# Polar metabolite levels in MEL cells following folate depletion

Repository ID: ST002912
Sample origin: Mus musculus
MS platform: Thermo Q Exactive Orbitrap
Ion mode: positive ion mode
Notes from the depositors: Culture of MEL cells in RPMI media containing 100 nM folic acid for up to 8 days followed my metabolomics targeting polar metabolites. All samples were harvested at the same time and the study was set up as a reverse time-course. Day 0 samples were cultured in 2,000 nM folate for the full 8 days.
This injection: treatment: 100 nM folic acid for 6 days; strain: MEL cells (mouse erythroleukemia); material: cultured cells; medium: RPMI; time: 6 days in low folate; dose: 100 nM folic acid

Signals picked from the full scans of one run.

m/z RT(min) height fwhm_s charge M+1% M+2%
114.055 6.09 1.6e5 82 - - -
132.108 6.09 1.5e5 6 - - -
354.124 6.09 7.0e4 4 - - -
254.211 6.09 5.3e4 4 - - -
291.070 6.11 6.9e4 19 - - -
162.130 6.11 6.9e4 14 - - -
170.118 6.11 6.6e4 12 - - -
169.134 6.11 6.3e4 22 - - -
148.025 6.11 6.1e4 59 - - -
168.090 6.11 5.1e4 7 - - -
476.453 6.11 5.0e4 13 - - -
196.083 6.14 9.7e4 12 - - -
168.158 6.16 6.6e4 70 - - -
167.048 6.16 6.5e4 6 - - -
125.038 6.16 5.6e4 38 - - -
257.149 6.16 5.1e4 4 - - -
252.053 6.18 7.9e4 21 - - -
774.634 6.18 6.5e4 13 - - -
184.133 6.18 6.5e4 17 - - -
323.145 6.18 6.0e4 10 - - -
136.022 6.18 5.7e4 9 - - -
238.180 6.18 5.1e4 17 - - -
371.326 6.21 5.2e4 6 - - -
165.114 6.21 5.0e4 17 - - -
258.108 6.23 6.2e4 16 - - -
157.097 6.23 5.7e4 22 - - -
163.133 6.23 5.1e4 13 - - -
301.285 6.23 4.9e4 16 - - -
185.165 6.26 2.9e5 153 - - -
182.190 6.26 1.9e5 30 - - -
264.155 6.26 7.9e4 42 - - -
168.150 6.26 5.9e4 9 - - -
151.056 6.26 5.2e4 16 - - -
210.061 6.28 5.9e5 36 - - -
125.107 6.28 7.7e4 76 - - -
180.102 6.28 6.7e4 23 - - -
288.112 6.28 5.4e4 10 - - -
154.086 6.28 5.3e4 6 - - -
245.149 6.28 5.2e4 17 - - -
318.227 6.28 4.9e4 4 - - -
150.052 6.30 9.0e4 9 - - -
332.163 6.30 6.0e4 22 - - -
205.087 6.30 5.3e4 14 - - -
156.102 6.30 5.2e4 10 - - -
207.061 6.33 3.4e5 42 - - -
215.016 6.33 7.1e4 25 - - -
118.123 6.33 5.6e4 9 - - -
166.107 6.33 5.2e4 10 - - -
235.092 6.35 3.3e5 45 - - -
238.092 6.35 1.6e5 23 - - -
162.112 6.35 8.1e4 23 - - -
243.053 6.35 7.4e4 22 - - -
146.060 6.35 7.3e4 19 - - -
172.067 6.35 5.9e4 20 - - -
211.064 6.35 4.9e4 12 - - -
159.092 6.38 1.4e5 25 - - -
279.046 6.38 1.3e5 29 - - -
215.131 6.38 1.0e5 17 - - -
428.084 6.38 8.1e4 14 - - -
203.183 6.38 5.7e4 30 - - -
70.065 6.38 5.1e4 16 - - -
279.093 6.38 5.1e4 13 - - -
410.073 6.38 5.1e4 13 - - -
295.023 6.38 6.0e4 21 - - -
199.108 6.40 4.6e5 22 - - -
151.058 6.40 1.0e5 13 - - -
102.055 6.40 9.2e4 27 - - -
236.998 6.40 6.1e4 53 - - -
134.035 6.40 5.8e4 12 - - -
158.068 6.42 6.7e5 22 - - -
155.069 6.42 6.3e5 23 - - -
104.053 6.42 2.6e5 25 - - -
109.063 6.42 2.1e5 23 - - -
191.111 6.42 6.5e4 23 - - -
153.051 6.42 6.0e4 20 - - -
148.043 6.45 2.2e5 22 - - -
203.103 6.45 1.8e5 23 - - -
154.056 6.45 1.7e5 26 - - -
155.075 6.45 1.1e5 20 - - -
157.071 6.45 1.1e5 23 - - -
139.018 6.45 8.3e4 59 - - -
451.007 6.45 5.4e4 9 - - -
136.062 6.47 3.4e5 59 - - -
371.147 6.47 2.7e5 13 1 15 -
150.065 6.47 1.1e5 6 - - -
140.044 6.47 1.0e5 23 - - -
234.982 6.47 9.1e4 75 - - -
157.079 6.47 6.3e4 7 - - -
283.165 6.47 5.3e4 4 - - -
211.200 6.47 5.3e4 19 - - -
135.028 6.47 5.2e4 14 - - -
437.224 6.47 5.2e4 9 - - -
377.162 6.50 2.4e5 13 1 13 -
426.187 6.50 1.4e5 12 1 21 -
158.076 6.50 6.5e4 22 - - -
170.117 6.50 6.1e4 6 - - -
120.066 6.52 6.9e4 40 - - -
353.192 6.52 6.6e4 17 1 13 -
236.164 6.52 5.7e4 37 - - -
325.160 6.57 1.6e5 16 - - -
